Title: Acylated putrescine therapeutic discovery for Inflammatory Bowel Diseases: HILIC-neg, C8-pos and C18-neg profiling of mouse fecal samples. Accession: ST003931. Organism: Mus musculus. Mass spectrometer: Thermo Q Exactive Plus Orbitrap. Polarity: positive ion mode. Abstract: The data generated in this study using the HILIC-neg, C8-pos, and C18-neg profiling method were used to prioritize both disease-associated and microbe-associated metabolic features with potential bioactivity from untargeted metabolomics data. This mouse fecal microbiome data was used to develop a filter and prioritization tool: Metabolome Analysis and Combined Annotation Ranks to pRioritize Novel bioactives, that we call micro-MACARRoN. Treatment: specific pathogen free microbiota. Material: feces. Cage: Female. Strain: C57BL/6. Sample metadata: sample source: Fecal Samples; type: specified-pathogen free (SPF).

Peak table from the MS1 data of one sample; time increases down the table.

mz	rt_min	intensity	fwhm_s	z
499.328	3.79	3.1e5	2	-
254.211	3.80	1.1e6	4	-
515.333	3.80	4.5e5	5	-
243.215	3.80	3.3e5	3	-
906.496	3.80	7.8e5	2	1
897.538	3.80	5.8e5	3	1
253.179	3.80	5.6e5	6	-
406.294	3.80	5.0e5	5	-
413.266	3.80	4.6e5	3	-
468.241	3.80	4.1e5	3	-
919.519	3.80	3.5e5	3	-
785.566	3.81	9.1e5	3	1
439.321	3.81	6.9e5	7	-
466.270	3.81	6.8e5	3	-
1051.184	3.81	3.9e5	4	-
425.338	3.81	3.2e5	3	-
495.351	3.81	3.2e5	5	-
462.304	3.81	3.0e5	2	-
421.295	3.81	1.3e6	3	-
423.273	3.81	1.0e6	3	-
445.234	3.81	6.8e5	7	-
492.332	3.81	6.0e5	2	-
558.345	3.81	5.6e5	4	-
603.312	3.81	4.1e5	5	-
237.185	3.81	3.9e5	8	-
575.372	3.81	3.3e5	1	-
289.179	3.81	6.1e5	5	-
434.302	3.81	3.7e5	1	-
299.221	3.81	3.4e5	6	-
493.247	3.82	1.0e6	9	-
342.263	3.82	8.4e5	5	-
447.310	3.82	4.1e5	7	-
525.353	3.82	4.0e5	4	-
895.590	3.82	3.4e5	4	-
857.565	3.82	7.3e5	4	-
522.325	3.82	6.7e5	6	-
448.276	3.82	5.7e5	8	-
454.316	3.82	5.5e5	4	-
223.169	3.82	3.4e5	21	-
278.183	3.82	3.3e5	5	-
363.300	3.83	1.1e6	4	1
467.348	3.83	7.1e5	3	-
598.367	3.83	6.6e5	2	-
280.188	3.83	6.1e5	5	-
1053.193	3.83	5.9e5	5	-
564.322	3.83	5.9e5	5	-
273.184	3.83	5.6e5	4	-
259.169	3.83	4.6e5	5	-
307.190	3.83	4.1e5	5	-
540.334	3.83	3.6e5	2	-
316.259	3.83	3.0e5	7	-
1051.689	3.83	1.2e6	4	1
489.319	3.83	9.1e5	4	-
277.216	3.83	8.1e5	11	-
1060.174	3.83	7.1e5	3	-
249.185	3.83	6.3e5	3	-
261.185	3.83	3.8e5	3	-
221.153	3.83	3.7e5	4	-
372.347	3.83	3.7e5	3	-
319.227	3.83	3.0e5	7	-
482.347	3.84	1.1e6	4	-
632.411	3.84	9.5e5	4	-
551.321	3.84	5.9e5	5	-
724.389	3.84	4.4e5	2	-
299.200	3.84	4.1e5	3	-
423.310	3.84	1.5e6	4	-
319.241	3.84	1.5e6	3	-
838.059	3.84	1.3e6	2	-
567.317	3.84	1.1e6	3	-
390.300	3.84	9.8e5	2	-
781.560	3.84	9.7e5	3	-
619.310	3.84	9.2e5	3	-
327.268	3.84	7.6e5	3	-
1021.724	3.84	7.1e5	3	2
1044.206	3.84	6.9e5	2	-
705.482	3.84	6.7e5	4	-
849.050	3.84	6.1e5	4	-
243.159	3.84	6.0e5	6	-
255.210	3.84	5.2e5	4	-
449.325	3.84	4.9e5	6	-
301.285	3.84	4.6e5	6	-
233.153	3.84	3.2e5	3	-
247.169	3.85	8.6e5	4	-
1060.676	3.85	8.6e5	3	-
272.258	3.85	8.3e5	2	-
275.200	3.85	7.6e5	4	-
309.257	3.85	6.6e5	3	-
300.199	3.85	5.8e5	3	-
225.148	3.85	5.1e5	4	-
401.337	3.85	4.5e5	3	-
251.200	3.85	3.5e5	10	-
387.289	3.85	8.3e5	2	-
483.332	3.85	8.0e5	6	-
632.913	3.85	7.3e5	5	-
285.221	3.85	4.4e5	3	-
289.216	3.85	4.3e5	3	-
301.293	3.85	4.0e5	6	-
704.477	3.85	1.4e6	3	-
801.578	3.85	1.1e6	2	-
748.504	3.85	1.1e6	2	-
386.289	3.85	9.5e5	3	-
383.269	3.85	8.8e5	1	-
507.262	3.85	7.9e5	5	-
1033.217	3.85	6.9e5	2	-
320.245	3.85	6.1e5	3	-
416.337	3.85	6.0e5	4	-
365.316	3.85	5.2e5	3	-
253.179	3.85	4.6e5	3	-
325.252	3.85	4.0e5	3	-
305.211	3.85	3.3e5	2	-
276.195	3.86	1.8e6	6	1
484.362	3.86	1.3e6	5	-
243.195	3.86	6.5e5	6	-
792.530	3.86	6.0e5	2	-
522.379	3.86	5.5e5	2	-
241.195	3.86	4.4e5	4	-
1052.190	3.86	1.2e6	4	-
583.255	3.86	8.1e5	4	1
901.534	3.86	6.1e5	5	-
473.325	3.86	5.2e5	1	-
327.216	3.86	3.2e5	4	-
449.308	3.87	6.8e5	3	-
256.263	3.87	4.7e5	7	-
531.309	3.87	3.7e5	2	-
254.211	3.87	1.3e6	3	-
563.322	3.87	1.1e6	6	-
272.222	3.87	1.0e6	3	-
405.282	3.87	8.3e5	4	2
520.306	3.87	6.6e5	2	-
399.324	3.87	6.5e5	4	-
367.209	3.87	5.5e5	4	-
353.230	3.87	4.9e5	7	-
394.343	3.87	3.4e5	2	-
237.185	3.87	3.0e5	5	-
377.268	3.88	7.8e5	3	-
1063.183	3.88	6.1e5	3	-
789.550	3.88	5.6e5	2	1
536.302	3.88	4.3e5	3	-
453.333	3.88	4.0e5	3	-
406.294	3.88	3.5e5	3	-
223.169	3.88	3.3e5	6	-
299.221	3.88	3.2e5	4	-
482.256	3.88	1.6e6	3	-
410.288	3.88	1.6e6	3	1
550.340	3.88	1.4e6	3	1
332.290	3.88	1.3e6	3	-
417.261	3.88	1.0e6	2	-
417.337	3.88	5.8e5	5	-
319.225	3.88	3.9e5	2	-
269.211	3.88	3.7e5	12	-
455.350	3.88	3.6e5	2	-
398.289	3.89	1.6e6	2	-
452.373	3.89	5.2e5	3	-
345.242	3.89	4.4e5	2	-
225.185	3.89	3.8e5	8	-
811.531	3.89	6.6e5	2	-
643.402	3.89	5.8e5	1	-
256.227	3.89	1.7e6	3	1
526.246	3.89	1.6e6	2	1
644.422	3.89	6.0e5	3	-
455.314	3.89	5.8e5	8	-
823.532	3.89	5.4e5	3	1
483.259	3.89	5.0e5	2	-
372.347	3.89	4.9e5	5	-
378.230	3.89	4.9e5	3	-
861.544	3.89	3.9e5	3	-
345.226	3.89	3.8e5	2	-
689.452	3.89	3.2e5	2	-
310.235	3.89	3.0e5	3	-
297.242	3.90	1.7e6	4	1
337.235	3.90	1.3e6	4	1
579.317	3.90	5.9e5	5	-
425.337	3.90	5.9e5	4	-
688.449	3.90	4.0e5	2	-
501.319	3.90	3.5e5	4	-
261.221	3.90	3.3e5	2	-
315.253	3.90	1.1e6	5	-
438.321	3.90	7.1e5	4	-
830.577	3.90	3.8e5	3	1
299.258	3.91	1.0e6	3	1
644.359	3.91	9.2e5	8	1
344.279	3.91	9.1e5	3	-
517.349	3.91	5.5e5	7	-
263.237	3.91	5.3e5	2	-
356.278	3.91	5.0e5	3	-
689.345	3.91	4.4e5	3	1
339.250	3.91	1.6e6	3	1
368.279	3.91	7.1e5	3	1
835.532	3.91	6.7e5	3	1
444.332	3.91	3.9e5	2	-
317.268	3.91	3.5e5	4	-
239.127	3.91	3.4e5	4	-
348.310	3.91	3.4e5	8	-
251.164	3.91	3.0e5	3	-
635.397	3.92	9.4e5	3	1
515.334	3.92	5.5e5	7	-
447.776	3.92	3.9e5	3	2
718.494	3.93	1.8e6	3	1
434.882	3.93	1.4e6	4	-
390.278	3.93	1.3e6	2	2
